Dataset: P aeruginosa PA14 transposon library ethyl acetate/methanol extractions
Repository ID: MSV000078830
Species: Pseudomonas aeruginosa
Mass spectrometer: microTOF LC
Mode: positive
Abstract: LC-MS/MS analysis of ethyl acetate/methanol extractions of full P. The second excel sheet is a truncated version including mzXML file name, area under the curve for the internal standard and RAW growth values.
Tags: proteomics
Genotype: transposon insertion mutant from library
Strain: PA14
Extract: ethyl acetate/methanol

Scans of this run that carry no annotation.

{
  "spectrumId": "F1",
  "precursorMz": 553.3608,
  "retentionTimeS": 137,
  "peak_mz": [70.0688, 115.0927, 120.0829, 133.0639, 136.0809, 147.0806, 169.1380, 183.1591, 188.0772, 199.1138, 199.1850, 211.1472, 212.1092, 213.0963, 214.1213, 225.1381, 227.0953, 229.1577, 230.1190, 231.1194, 233.1168, 244.1357, 245.1190, 267.1393, 307.1821, 308.1607, 309.1490, 311.1443, 322.1863, 325.1870, 326.2125, 342.2169, 343.2097, 368.1460, 376.1828, 439.1898],
  "i": [6, 3, 5, 11, 3, 8, 3, 6, 3, 4, 4, 10, 9, 18, 5, 3, 3, 44, 100, 8, 3, 23, 24, 3, 3, 4, 7, 4, 3, 8, 6, 4, 6, 3, 5, 3]
}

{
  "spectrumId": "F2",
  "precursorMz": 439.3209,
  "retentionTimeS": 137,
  "peak_mz": [70.0744, 86.0979, 87.1022, 127.0903, 151.1253, 167.0898, 174.1317, 183.1560, 188.0335, 196.0539, 197.1696, 198.0941, 201.1202, 207.1397, 211.0386, 211.1483, 213.1317, 218.2008, 229.1570, 230.1712, 245.0823, 253.1906, 261.0822, 267.1631, 268.1121, 284.0613, 284.2117, 293.1028, 302.0977, 311.0981, 324.2336, 326.2122, 326.6641, 327.2103, 374.1331, 421.2801],
  "i": [7, 7, 11, 7, 10, 8, 8, 67, 7, 8, 10, 8, 10, 6, 6, 83, 28, 6, 100, 8, 7, 8, 8, 13, 6, 7, 6, 10, 10, 10, 8, 53, 7, 13, 7, 7]
}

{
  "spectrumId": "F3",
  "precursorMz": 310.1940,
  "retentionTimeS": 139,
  "peak_mz": [70.0707, 84.0851, 103.0548, 104.0574, 120.0840, 121.0825, 129.1175, 130.0928, 131.0951, 135.1398, 138.0302, 146.0670, 147.1181, 153.1007, 156.0863, 169.0882, 172.0267, 185.0907, 199.1220, 201.1145, 209.1360, 211.1126, 217.1398, 218.1391, 226.1618, 227.1414, 235.1134, 244.1701, 245.1558, 248.1754, 264.1397, 267.1214, 282.1735, 300.1749, 301.1756, 302.1862],
  "i": [35, 34, 9, 21, 36, 17, 8, 17, 6, 14, 10, 7, 42, 17, 9, 7, 6, 6, 9, 7, 25, 6, 47, 21, 15, 14, 9, 100, 13, 6, 8, 7, 13, 52, 21, 9]
}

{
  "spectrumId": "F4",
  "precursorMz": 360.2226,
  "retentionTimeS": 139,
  "peak_mz": [70.0317, 70.0689, 86.0998, 98.0632, 104.0561, 112.0968, 120.0828, 126.0934, 132.1025, 135.0954, 147.0471, 166.0928, 169.1379, 181.1040, 182.1010, 183.1532, 187.1081, 201.1087, 205.0898, 213.1272, 216.0819, 217.1352, 222.1353, 227.1510, 229.1598, 230.1611, 231.1790, 243.1346, 258.1140, 261.0718, 263.1514, 264.1501, 268.1224, 306.1550, 328.1518, 330.1525],
  "i": [2, 13, 2, 2, 5, 2, 3, 2, 4, 2, 2, 2, 2, 2, 2, 2, 2, 6, 2, 4, 2, 3, 2, 2, 100, 15, 2, 2, 2, 2, 3, 2, 2, 2, 2, 2]
}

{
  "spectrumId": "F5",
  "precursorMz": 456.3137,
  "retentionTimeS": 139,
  "peak_mz": [70.0728, 72.0841, 76.0163, 83.0603, 86.0998, 115.0909, 132.1064, 153.1379, 169.1356, 174.0391, 183.1187, 197.1311, 198.1283, 213.1222, 215.1382, 225.1285, 226.1233, 227.1248, 229.1441, 242.1550, 243.1396, 244.1410, 245.1417, 248.0549, 248.1353, 260.1635, 311.2059, 313.2558, 314.1026, 325.1993, 339.1991, 340.1903, 341.1954, 342.1900, 357.2156, 358.2241],
  "i": [3, 3, 3, 3, 4, 13, 9, 3, 19, 2, 4, 20, 30, 2, 5, 5, 100, 7, 3, 37, 29, 9, 2, 2, 3, 25, 3, 2, 3, 7, 4, 21, 8, 4, 46, 10]
}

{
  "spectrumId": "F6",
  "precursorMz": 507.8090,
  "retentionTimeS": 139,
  "peak_mz": [116.0726, 155.1050, 181.1010, 182.1075, 197.1378, 198.1299, 208.1107, 209.0975, 213.1233, 217.1231, 223.1262, 226.1243, 227.1181, 235.1254, 245.1251, 266.1267, 267.1307, 282.1521, 286.1492, 300.1504, 314.1747, 318.1566, 328.1815, 339.1978, 345.1809, 346.1584, 347.1630, 363.1801, 364.2034, 392.1653, 393.1743, 446.2223, 447.2141, 473.2354, 474.2086, 491.2430],
  "i": [15, 15, 24, 21, 15, 13, 22, 16, 27, 100, 11, 15, 11, 22, 17, 24, 20, 16, 11, 23, 53, 12, 25, 17, 16, 15, 12, 38, 12, 16, 14, 13, 12, 24, 28, 26]
}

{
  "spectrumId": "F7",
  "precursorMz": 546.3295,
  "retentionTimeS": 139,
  "peak_mz": [72.0841, 86.0998, 88.0745, 116.0746, 128.0766, 130.0826, 136.0799, 137.0509, 159.1031, 183.1241, 198.1389, 201.1380, 217.0882, 218.1254, 224.1063, 227.1126, 230.1197, 233.1313, 234.1394, 242.1534, 261.1265, 262.1220, 263.1668, 268.1676, 274.1154, 276.1561, 279.1389, 280.1391, 303.1399, 314.1765, 316.1734, 328.1518, 346.1990, 357.1945, 396.1916, 523.7617],
  "i": [7, 5, 7, 16, 5, 6, 14, 7, 5, 6, 5, 6, 5, 6, 6, 5, 6, 100, 10, 5, 48, 8, 5, 14, 6, 5, 19, 5, 6, 5, 6, 6, 6, 5, 6, 6]
}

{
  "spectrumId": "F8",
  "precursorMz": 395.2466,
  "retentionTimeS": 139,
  "peak_mz": [70.0101, 86.0998, 110.0751, 111.0733, 117.0843, 121.0837, 155.0962, 156.1013, 166.0599, 177.1135, 178.1329, 187.0558, 202.1337, 210.0858, 212.1163, 217.1254, 219.1339, 221.1096, 226.1243, 229.1634, 235.1167, 248.1142, 249.1036, 250.1013, 266.1316, 267.1247, 286.1277, 302.1641, 306.0101, 306.1996, 328.1446, 331.1841, 339.2064, 345.1823, 363.1970, 367.1559],
  "i": [12, 24, 79, 9, 9, 10, 55, 10, 14, 12, 12, 9, 9, 9, 19, 50, 12, 14, 10, 17, 14, 9, 63, 11, 100, 14, 10, 20, 10, 11, 18, 11, 16, 23, 13, 11]
}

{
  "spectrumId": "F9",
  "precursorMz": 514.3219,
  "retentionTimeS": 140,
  "peak_mz": [70.0677, 72.0841, 159.0797, 169.0882, 170.1092, 183.1552, 187.0765, 213.1005, 215.1310, 226.1300, 229.1599, 230.1589, 241.1277, 284.1323, 286.1422, 328.2362, 329.2191, 415.2139, 416.2319],
  "i": [3, 1, 8, 1, 1, 2, 10, 1, 1, 1, 100, 13, 2, 2, 1, 2, 1, 1, 1]
}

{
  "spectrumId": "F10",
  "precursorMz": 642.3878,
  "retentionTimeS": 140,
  "peak_mz": [70.0691, 101.0755, 115.0919, 129.0664, 130.0753, 169.1424, 185.1632, 195.0733, 198.1308, 209.0974, 226.1241, 227.1261, 229.1480, 230.1219, 231.1224, 240.1082, 241.0883, 258.1116, 259.1127, 283.1515, 285.1941, 312.1570, 314.1727, 327.1747, 353.3159, 355.1669, 357.1858, 358.1801, 375.1982, 412.1849, 454.2398, 455.2223, 456.2076, 472.2451, 473.2517, 474.2502],
  "i": [9, 5, 15, 7, 5, 5, 4, 6, 25, 5, 100, 12, 6, 9, 6, 6, 17, 9, 5, 5, 5, 4, 4, 7, 5, 44, 14, 8, 8, 11, 5, 25, 5, 80, 23, 5]
}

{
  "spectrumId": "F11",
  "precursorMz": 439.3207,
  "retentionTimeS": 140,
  "peak_mz": [70.0682, 86.1018, 98.0632, 116.0754, 126.0576, 147.1398, 154.0860, 167.0883, 167.1570, 179.1143, 181.0973, 183.1544, 184.1120, 186.0980, 195.1077, 198.1658, 201.1290, 211.1467, 212.1461, 213.1314, 214.1334, 215.1080, 217.1218, 226.0955, 229.1582, 230.1630, 244.1749, 245.1289, 270.0988, 305.1531, 310.1528, 324.2375, 326.2083, 327.2118, 349.1705, 408.3110],
  "i": [20, 12, 16, 13, 6, 6, 8, 8, 6, 6, 6, 100, 10, 6, 6, 5, 6, 37, 7, 11, 9, 6, 6, 6, 93, 6, 6, 7, 9, 6, 6, 7, 90, 20, 6, 6]
}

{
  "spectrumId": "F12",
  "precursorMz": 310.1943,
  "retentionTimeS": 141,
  "peak_mz": [70.0681, 84.0840, 85.0679, 98.0632, 103.0613, 104.0534, 110.0880, 115.0995, 120.0862, 121.0865, 125.0814, 129.1078, 130.0903, 147.1175, 148.1084, 151.0939, 167.0800, 177.0711, 181.1035, 201.1380, 215.1139, 217.1370, 226.1623, 227.1481, 234.1013, 244.1694, 245.1732, 246.1480, 247.1121, 266.1326, 270.1931, 273.1138, 273.1981, 290.1745, 300.1723, 302.1700],
  "i": [23, 28, 4, 3, 3, 5, 3, 6, 19, 5, 4, 13, 26, 49, 3, 4, 4, 3, 4, 3, 3, 53, 16, 4, 4, 100, 15, 3, 3, 3, 4, 3, 3, 4, 16, 3]
}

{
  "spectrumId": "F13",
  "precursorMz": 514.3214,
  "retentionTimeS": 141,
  "peak_mz": [71.0757, 84.0831, 98.1011, 155.0845, 159.0829, 167.1542, 169.1296, 171.0833, 176.0970, 183.1532, 185.1687, 187.0749, 203.0500, 212.0955, 217.1414, 224.1063, 227.1222, 229.1575, 230.1616, 238.0974, 239.1806, 243.0904, 245.1140, 269.1881, 271.1474, 297.1984, 302.1641, 308.1926, 310.1497, 367.1681, 368.2193, 386.2190, 435.2226, 455.2487, 476.2538, 481.1770],
  "i": [5, 4, 5, 13, 9, 4, 5, 5, 5, 4, 4, 13, 4, 4, 5, 4, 5, 100, 11, 4, 4, 4, 5, 5, 8, 5, 5, 4, 4, 4, 4, 6, 4, 4, 4, 5]
}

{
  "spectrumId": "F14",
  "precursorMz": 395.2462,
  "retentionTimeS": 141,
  "peak_mz": [70.0710, 86.0998, 110.0761, 121.0627, 123.0627, 144.0786, 151.0782, 155.0978, 157.0993, 158.0355, 163.0803, 166.0879, 176.0837, 199.0462, 199.1130, 207.0938, 217.1210, 221.1083, 222.1068, 225.1380, 229.1634, 234.1403, 235.1160, 236.1174, 241.0771, 247.1121, 249.1031, 250.0912, 252.1535, 253.1643, 254.0948, 260.1046, 266.1301, 278.1299, 345.1742, 363.1831],
  "i": [10, 23, 65, 9, 13, 8, 15, 41, 9, 12, 11, 15, 9, 11, 10, 9, 59, 11, 14, 16, 9, 11, 9, 14, 11, 10, 28, 9, 12, 9, 12, 10, 100, 8, 16, 11]
}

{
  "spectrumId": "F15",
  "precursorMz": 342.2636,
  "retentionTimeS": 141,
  "peak_mz": [85.0502, 86.0998, 126.0648, 130.1117, 155.1166, 160.0532, 167.1459, 183.1489, 184.1553, 197.1336, 198.1030, 202.1156, 207.1305, 209.0755, 210.1043, 211.0802, 217.1380, 229.1582, 230.1602, 231.1640, 239.2003, 253.1659, 267.0589, 272.1455, 288.1259, 293.1573, 311.1834, 322.1176, 328.1749],
  "i": [8, 36, 7, 6, 5, 10, 7, 6, 7, 9, 8, 7, 6, 5, 7, 9, 6, 100, 9, 6, 5, 8, 5, 6, 5, 6, 5, 6, 5]
}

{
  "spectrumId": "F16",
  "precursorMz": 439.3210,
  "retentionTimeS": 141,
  "peak_mz": [70.0661, 98.0688, 116.0757, 124.0972, 127.0974, 130.0535, 149.0792, 157.9073, 183.1523, 184.1541, 195.1267, 206.9654, 211.1467, 212.1512, 213.1262, 215.1007, 227.1126, 229.1583, 230.1588, 244.2006, 246.1011, 253.1305, 268.1642, 269.0940, 270.1931, 274.9921, 296.1808, 298.1552, 311.1609, 326.2094, 327.2156, 342.1838, 382.1335, 391.6624, 428.2427, 439.3147],
  "i": [8, 14, 7, 7, 6, 6, 6, 8, 37, 6, 6, 5, 56, 11, 18, 8, 9, 100, 8, 5, 7, 5, 7, 5, 6, 5, 8, 6, 6, 52, 21, 7, 5, 6, 6, 6]
}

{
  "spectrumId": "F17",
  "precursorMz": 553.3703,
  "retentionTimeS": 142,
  "peak_mz": [71.0757, 115.0585, 120.0850, 125.0767, 167.0918, 183.1512, 184.1135, 195.0802, 211.1487, 212.1080, 213.1151, 229.1599, 230.1561, 239.1438, 244.1573, 245.1285, 264.1379, 267.1345, 268.1433, 284.1579, 308.1590, 309.1506, 310.1385, 325.1908, 326.1892, 327.2110, 343.2047, 344.2097, 362.8691, 377.2208, 382.6695, 383.1685, 391.2352, 423.2242, 440.2527, 536.3070],
  "i": [5, 5, 6, 5, 6, 17, 10, 5, 32, 43, 8, 100, 20, 8, 11, 5, 6, 8, 5, 4, 17, 19, 6, 20, 7, 4, 12, 8, 6, 5, 6, 5, 5, 7, 15, 5]
}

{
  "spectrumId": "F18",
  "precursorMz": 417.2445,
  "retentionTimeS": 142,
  "peak_mz": [70.0684, 85.0855, 99.0503, 102.0607, 103.0613, 104.0537, 116.0768, 120.0894, 127.0911, 128.0995, 140.1426, 145.0519, 155.0860, 156.0811, 168.1033, 180.0779, 185.0820, 198.0707, 201.1254, 202.1106, 216.1269, 229.1523, 234.1306, 235.1265, 244.1722, 245.1367, 247.1121, 257.1451, 263.1481, 264.1229, 273.1243, 274.1307, 281.1465, 302.1683, 322.1634, 328.1634],
  "i": [8, 4, 5, 4, 4, 6, 6, 12, 63, 8, 5, 6, 100, 8, 4, 5, 4, 5, 6, 17, 23, 4, 5, 4, 12, 11, 5, 4, 11, 5, 4, 8, 5, 7, 4, 4]
}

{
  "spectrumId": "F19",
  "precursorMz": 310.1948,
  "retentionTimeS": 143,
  "peak_mz": [61.0087, 67.0506, 70.0686, 84.0836, 101.1100, 103.0613, 104.0567, 109.0805, 116.0727, 120.0845, 121.0874, 125.0720, 129.1074, 130.0914, 131.0514, 147.1183, 152.1092, 153.0719, 181.1009, 185.1168, 194.0775, 199.1134, 201.1381, 203.1207, 209.1296, 215.1140, 217.1378, 218.1488, 226.1593, 227.1561, 244.1696, 245.1671, 264.1813, 300.1758, 301.1911, 304.1799],
  "i": [3, 2, 32, 28, 3, 3, 18, 3, 3, 38, 3, 8, 10, 50, 4, 49, 3, 3, 4, 3, 4, 2, 6, 4, 4, 3, 57, 7, 30, 13, 100, 38, 3, 26, 3, 3]
}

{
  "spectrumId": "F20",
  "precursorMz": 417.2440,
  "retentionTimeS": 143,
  "peak_mz": [70.0688, 85.0855, 116.0750, 120.0875, 127.0913, 128.0927, 145.0520, 152.0435, 155.0855, 156.0891, 161.0791, 171.1001, 175.1004, 186.1155, 201.1264, 202.1157, 209.1722, 216.1343, 217.1387, 234.1282, 245.1322, 251.1200, 256.1333, 258.0117, 263.1432, 274.1578, 275.1297, 281.1680, 284.1446, 302.1608, 303.1569, 323.1740, 348.2422, 349.2064, 391.1329, 399.2173],
  "i": [16, 3, 14, 11, 83, 3, 3, 4, 100, 8, 3, 4, 3, 3, 9, 3, 3, 3, 15, 6, 6, 3, 3, 3, 11, 3, 3, 4, 4, 5, 3, 3, 3, 4, 3, 3]
}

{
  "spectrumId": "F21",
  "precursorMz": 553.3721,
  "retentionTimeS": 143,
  "peak_mz": [70.0714, 87.0546, 167.0857, 168.0868, 183.1520, 184.1148, 195.0788, 196.0872, 211.1476, 212.1087, 213.1098, 223.1151, 229.1585, 230.1595, 239.1416, 244.1390, 254.1254, 263.1532, 264.1422, 267.1408, 292.1385, 307.1868, 308.1635, 309.1482, 325.1918, 326.1876, 327.1823, 343.2068, 344.2053, 377.2063, 422.2469, 423.2276, 424.2258, 440.2571, 441.2635, 467.7235],
  "i": [4, 3, 12, 4, 8, 9, 8, 3, 19, 43, 3, 4, 100, 13, 5, 8, 2, 3, 3, 8, 3, 3, 7, 19, 18, 14, 3, 14, 3, 3, 6, 4, 3, 19, 3, 3]
}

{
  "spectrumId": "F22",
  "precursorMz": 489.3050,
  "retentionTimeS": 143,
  "peak_mz": [70.0709, 112.1238, 116.0763, 117.0775, 127.0903, 136.0816, 137.0757, 166.0846, 183.1518, 184.1537, 197.1443, 201.1232, 211.1501, 212.1539, 213.1573, 215.1514, 229.1584, 232.1264, 233.1322, 234.1321, 244.1390, 245.1321, 261.1262, 262.1266, 263.1426, 276.1393, 279.1384, 280.1429, 302.1310, 306.1440, 326.2101, 374.2126, 375.2122, 376.1899, 377.1904, 392.2184],
  "i": [19, 3, 16, 3, 3, 60, 8, 3, 100, 7, 3, 8, 90, 11, 4, 4, 13, 10, 72, 13, 7, 12, 78, 9, 13, 4, 36, 6, 4, 3, 6, 7, 6, 21, 3, 3]
}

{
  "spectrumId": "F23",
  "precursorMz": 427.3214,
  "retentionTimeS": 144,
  "peak_mz": [70.0744, 72.0841, 86.0988, 98.0696, 98.9870, 116.0727, 120.0829, 129.1176, 138.1201, 145.0750, 159.0629, 169.1390, 170.0345, 170.1426, 183.1539, 185.1680, 187.0994, 190.1196, 195.0823, 197.1317, 203.1137, 211.1491, 212.1517, 215.1435, 216.1367, 229.1610, 241.1550, 244.1639, 264.1295, 273.1034, 295.0049, 301.0129, 310.2140, 312.1937, 314.1705, 358.2094],
  "i": [3, 7, 10, 4, 3, 6, 3, 3, 3, 3, 3, 50, 3, 7, 50, 14, 3, 3, 3, 17, 3, 43, 6, 100, 5, 15, 4, 3, 4, 3, 3, 3, 11, 6, 3, 3]
}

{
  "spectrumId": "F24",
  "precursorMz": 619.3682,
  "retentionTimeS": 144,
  "peak_mz": [100.0807, 104.0590, 120.0899, 130.0536, 147.1209, 170.1342, 201.1140, 205.0533, 213.1366, 217.1391, 219.0868, 226.1526, 227.1031, 229.1046, 230.1198, 243.1104, 244.1703, 245.0623, 245.1669, 246.1312, 247.1323, 255.1121, 266.1327, 327.1471, 328.1677, 342.1759, 358.1612, 360.2056, 376.1723, 377.1763, 378.1691, 391.2387, 393.2386, 475.2126, 488.2860, 495.7864],
  "i": [7, 25, 5, 7, 5, 6, 7, 7, 11, 6, 10, 14, 5, 21, 9, 7, 100, 5, 27, 8, 6, 5, 7, 6, 6, 8, 7, 6, 23, 15, 7, 14, 7, 5, 17, 6]
}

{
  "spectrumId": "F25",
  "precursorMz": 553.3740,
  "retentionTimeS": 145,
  "peak_mz": [70.0698, 86.0975, 87.0617, 126.0609, 167.0848, 183.1545, 184.1139, 195.0824, 210.1679, 211.1498, 212.1086, 213.1092, 229.1601, 230.1638, 239.1424, 264.1389, 267.1391, 268.1426, 280.1726, 292.1312, 297.2005, 307.1821, 308.1669, 309.1516, 310.1507, 325.1902, 326.1838, 327.1763, 343.2027, 344.2035, 377.2243, 422.2438, 423.2328, 440.2555, 441.2598, 536.3114],
  "i": [6, 2, 2, 1, 6, 14, 11, 7, 1, 17, 33, 5, 100, 9, 5, 4, 9, 2, 2, 2, 2, 3, 6, 13, 3, 27, 7, 1, 7, 2, 3, 2, 3, 16, 5, 2]
}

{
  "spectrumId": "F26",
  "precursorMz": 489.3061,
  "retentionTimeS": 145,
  "peak_mz": [70.0698, 86.0998, 98.0631, 116.0749, 120.0827, 136.0789, 137.0855, 183.1537, 184.1589, 201.1292, 209.0982, 211.1496, 212.1525, 214.0959, 215.1358, 217.1350, 229.1578, 233.1324, 234.1297, 245.1337, 261.1275, 262.1250, 263.1423, 264.1477, 279.1407, 280.1451, 305.1519, 325.1844, 342.1898, 374.2135, 375.2063, 376.1933, 377.1950, 392.2263, 420.1711, 471.2522],
  "i": [17, 6, 11, 13, 5, 40, 5, 72, 6, 3, 3, 79, 9, 2, 3, 6, 11, 100, 10, 16, 71, 10, 30, 6, 36, 9, 4, 3, 2, 9, 4, 14, 4, 5, 4, 2]
}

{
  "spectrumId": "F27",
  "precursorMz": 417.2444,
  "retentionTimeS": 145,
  "peak_mz": [70.0668, 84.0830, 116.0854, 120.0870, 126.0647, 127.0908, 137.0732, 141.1100, 146.0670, 153.0747, 155.0844, 156.0932, 157.0913, 167.1293, 178.0478, 183.1494, 201.1264, 215.0351, 216.1340, 217.1385, 225.1639, 226.0953, 227.1029, 229.1536, 238.1268, 240.0784, 263.1386, 264.1582, 272.1768, 273.1557, 274.1575, 284.1446, 302.1460, 303.1508, 307.0143, 363.1454],
  "i": [8, 8, 11, 12, 6, 53, 7, 5, 5, 6, 100, 8, 7, 7, 6, 11, 8, 6, 5, 8, 6, 7, 5, 10, 6, 5, 6, 9, 5, 7, 7, 7, 9, 10, 7, 6]
}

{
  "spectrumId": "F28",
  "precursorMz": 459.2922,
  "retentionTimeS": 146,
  "peak_mz": [70.0690, 72.0894, 98.0638, 102.0607, 114.0555, 140.0821, 157.1072, 166.0896, 169.1351, 170.1507, 195.1189, 197.1334, 198.0909, 205.1039, 213.0936, 215.1450, 217.1326, 223.1087, 227.0755, 229.1559, 246.1382, 247.1120, 261.1426, 263.1444, 264.1493, 268.1745, 273.1136, 292.1212, 297.1873, 302.1750, 310.1383, 328.6599, 356.2091, 360.1948, 361.2007, 365.1796],
  "i": [19, 5, 11, 4, 4, 4, 9, 4, 31, 5, 9, 15, 4, 8, 4, 7, 6, 5, 4, 12, 9, 4, 4, 100, 12, 4, 5, 4, 4, 4, 4, 5, 4, 74, 25, 4]
}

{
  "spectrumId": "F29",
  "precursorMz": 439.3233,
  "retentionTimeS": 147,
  "peak_mz": [70.0700, 86.0995, 98.0631, 110.0946, 116.0753, 126.0605, 144.1014, 166.1419, 167.1279, 168.1031, 183.1521, 184.1576, 185.1599, 188.0507, 193.2257, 195.1156, 211.1478, 212.1489, 213.1260, 225.0326, 229.1586, 230.1593, 231.1678, 242.0974, 244.1677, 262.1335, 308.2033, 309.0951, 323.1363, 324.2274, 326.2123, 327.2140, 328.2236, 342.1520, 402.0875, 419.9200],
  "i": [4, 3, 5, 1, 1, 7, 1, 1, 1, 1, 57, 3, 1, 1, 1, 5, 40, 1, 3, 1, 87, 8, 2, 1, 3, 1, 1, 1, 1, 1, 100, 9, 2, 2, 1, 1]
}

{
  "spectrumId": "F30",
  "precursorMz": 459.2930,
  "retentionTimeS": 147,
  "peak_mz": [70.0695, 71.0703, 84.0830, 98.0652, 126.0575, 130.0461, 145.0518, 154.0779, 155.0876, 159.0948, 166.0939, 167.1209, 169.1370, 170.1374, 175.1254, 195.1174, 197.1273, 201.1198, 214.1052, 215.1604, 229.1601, 236.0688, 243.1697, 245.1338, 251.1495, 263.1443, 264.1470, 276.1770, 277.1525, 290.1308, 303.1174, 320.1867, 348.1884, 360.1953, 361.2003, 365.2161],
  "i": [11, 2, 2, 3, 2, 2, 2, 2, 2, 2, 2, 5, 22, 3, 2, 4, 24, 2, 2, 2, 7, 2, 2, 4, 2, 100, 15, 2, 2, 2, 2, 3, 6, 44, 11, 2]
}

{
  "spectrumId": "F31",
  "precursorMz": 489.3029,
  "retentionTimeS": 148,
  "peak_mz": [70.0693, 84.0479, 98.0694, 116.0759, 120.0844, 130.0679, 136.0759, 148.0768, 165.0813, 171.0872, 183.1494, 197.1261, 199.1179, 204.0957, 211.1491, 212.1001, 215.1417, 225.1665, 226.1187, 229.1597, 233.1319, 234.1385, 235.1486, 243.0306, 244.1348, 245.1341, 246.1631, 261.1274, 263.1418, 264.1424, 279.1439, 348.2060, 364.1327, 376.1928, 416.1894, 425.1086],
  "i": [7, 8, 6, 7, 19, 10, 44, 7, 7, 11, 22, 12, 9, 6, 16, 6, 9, 6, 6, 100, 25, 6, 10, 6, 6, 34, 7, 13, 33, 5, 8, 6, 6, 8, 6, 6]
}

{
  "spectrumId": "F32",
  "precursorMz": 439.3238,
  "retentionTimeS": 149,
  "peak_mz": [70.0696, 86.0993, 98.0637, 126.0585, 165.1495, 183.1548, 184.1519, 195.1176, 196.1239, 211.1478, 212.1488, 213.1241, 229.1597, 230.1621, 231.1623, 324.2383, 326.2126, 327.2137, 328.2108, 420.9402],
  "i": [4, 5, 11, 3, 1, 45, 3, 7, 1, 26, 3, 1, 100, 9, 1, 2, 87, 8, 2, 1]
}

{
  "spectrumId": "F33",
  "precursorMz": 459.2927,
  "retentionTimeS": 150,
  "peak_mz": [70.0695, 72.0841, 84.0832, 95.0072, 98.0617, 111.0734, 113.1115, 126.0547, 141.1355, 145.0213, 157.0995, 169.1373, 187.1082, 195.1185, 197.1305, 198.1343, 204.0870, 205.1082, 213.0599, 227.0840, 229.1577, 247.0522, 258.1449, 263.1435, 264.1462, 281.1253, 295.0597, 340.1534, 348.1888, 360.1952, 361.2041, 362.2104, 376.2132, 377.1782, 396.1412, 424.2948],
  "i": [9, 2, 2, 3, 4, 2, 2, 4, 3, 2, 2, 28, 2, 6, 15, 2, 3, 2, 3, 2, 7, 4, 2, 100, 13, 2, 3, 2, 6, 80, 13, 3, 2, 2, 3, 3]
}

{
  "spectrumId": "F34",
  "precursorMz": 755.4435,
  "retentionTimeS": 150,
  "peak_mz": [86.0985, 167.0848, 184.1128, 195.0810, 203.0690, 212.1082, 213.1065, 226.1207, 229.1594, 230.1641, 231.1659, 264.1412, 288.1478, 298.1422, 300.1251, 309.1482, 316.1555, 317.1672, 325.1935, 326.1764, 343.1970, 354.1730, 356.1581, 377.2212, 395.2197, 413.2064, 423.2302, 440.2547, 441.2535, 442.2543, 482.2181, 499.2526, 510.2295, 527.2563, 553.3373, 738.3557],
  "i": [4, 6, 9, 6, 4, 71, 5, 2, 100, 11, 2, 2, 3, 4, 5, 7, 6, 2, 4, 5, 5, 6, 2, 2, 3, 3, 7, 93, 22, 2, 2, 3, 4, 5, 4, 2]
}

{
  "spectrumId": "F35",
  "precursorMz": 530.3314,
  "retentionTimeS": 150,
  "peak_mz": [120.0856, 127.0994, 155.0853, 156.0865, 171.1151, 183.1582, 184.1554, 201.1201, 203.1047, 217.1391, 218.1401, 225.1573, 227.1032, 229.1592, 230.1691, 236.1051, 239.1512, 240.1775, 245.1302, 258.1449, 263.1463, 268.1644, 273.1615, 274.1579, 275.1615, 277.0999, 284.1109, 286.1842, 299.1690, 365.2352, 376.2008, 383.2335, 414.2059, 417.2602, 431.1765, 449.2710],
  "i": [10, 9, 33, 9, 7, 5, 6, 6, 6, 32, 10, 6, 6, 100, 14, 7, 7, 13, 21, 6, 12, 11, 6, 12, 6, 6, 10, 15, 6, 5, 5, 11, 7, 8, 5, 7]
}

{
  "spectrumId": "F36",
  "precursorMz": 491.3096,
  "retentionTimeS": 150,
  "peak_mz": [72.0841, 104.0603, 120.0868, 136.0818, 147.0867, 157.1314, 158.0997, 159.1353, 169.1049, 170.0595, 181.0202, 181.1060, 183.1510, 186.1068, 193.1108, 197.1265, 211.1475, 217.1415, 218.1350, 227.1057, 228.1211, 229.1590, 230.1534, 233.1340, 245.1311, 261.1335, 262.1443, 263.1388, 284.2763, 295.1144, 326.1805, 336.2264, 337.6539, 344.1850, 397.1695, 418.2634],
  "i": [11, 16, 21, 31, 14, 12, 12, 13, 12, 11, 11, 12, 14, 11, 13, 16, 23, 12, 28, 35, 12, 100, 12, 25, 23, 11, 12, 27, 15, 12, 15, 12, 16, 75, 15, 12]
}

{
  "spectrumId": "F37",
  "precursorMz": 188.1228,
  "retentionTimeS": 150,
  "peak_mz": [93.0603, 119.0653, 120.0455, 130.0657, 135.9786, 158.0677, 159.0723, 160.0795, 171.0668, 172.0771, 186.0913],
  "i": [4, 4, 8, 6, 4, 9, 100, 14, 5, 5, 10]
}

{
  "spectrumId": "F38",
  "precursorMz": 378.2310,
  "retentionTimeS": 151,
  "peak_mz": [70.0680, 86.1009, 87.0592, 115.0621, 120.0828, 124.0864, 125.0759, 131.0763, 138.0729, 139.0968, 140.0596, 157.0642, 167.0851, 168.0807, 175.0690, 181.1086, 183.1522, 184.1133, 195.0798, 197.1028, 201.1249, 203.0713, 204.0778, 212.1076, 213.0985, 227.1127, 229.1600, 239.1462, 244.1451, 257.1625, 264.1207, 268.1434, 270.1527, 274.0733, 300.1278, 309.1530],
  "i": [60, 58, 14, 22, 24, 9, 21, 11, 9, 14, 9, 45, 90, 16, 29, 11, 22, 52, 27, 9, 20, 45, 10, 100, 9, 21, 90, 21, 9, 9, 9, 11, 21, 9, 13, 31]
}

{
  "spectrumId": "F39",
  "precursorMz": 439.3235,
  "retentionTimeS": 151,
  "peak_mz": [70.0678, 86.1004, 98.0628, 116.0754, 120.0898, 126.0590, 147.0857, 155.1579, 166.1257, 167.1281, 177.0966, 181.1573, 183.1534, 184.1568, 185.0937, 185.1601, 195.1192, 211.1493, 212.1528, 213.1343, 229.1592, 230.1633, 232.0965, 241.1662, 252.1781, 255.1765, 270.1302, 306.0213, 306.1216, 308.1958, 309.1939, 324.2265, 326.2119, 327.2135, 328.2153, 412.2878],
  "i": [7, 9, 4, 5, 2, 3, 1, 1, 1, 2, 1, 1, 78, 3, 2, 1, 2, 56, 6, 2, 100, 13, 1, 1, 1, 1, 1, 1, 1, 2, 1, 4, 91, 10, 2, 2]
}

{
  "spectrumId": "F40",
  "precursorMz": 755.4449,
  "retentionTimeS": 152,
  "peak_mz": [86.1006, 167.0844, 184.1120, 195.0780, 203.0701, 212.1064, 213.1060, 229.1591, 230.1608, 264.1310, 267.1329, 288.1590, 298.1372, 300.1237, 309.1511, 310.1525, 316.1561, 317.1432, 325.1921, 326.1742, 343.1985, 354.1700, 355.1611, 377.2227, 385.2018, 397.1356, 413.2024, 414.1778, 423.2274, 440.2540, 441.2545, 442.2595, 482.2233, 510.2207, 527.2474, 553.3295],
  "i": [5, 7, 18, 4, 9, 91, 6, 100, 16, 3, 3, 3, 2, 3, 8, 2, 11, 3, 4, 6, 7, 5, 3, 3, 2, 3, 6, 2, 10, 100, 24, 4, 5, 4, 9, 3]
}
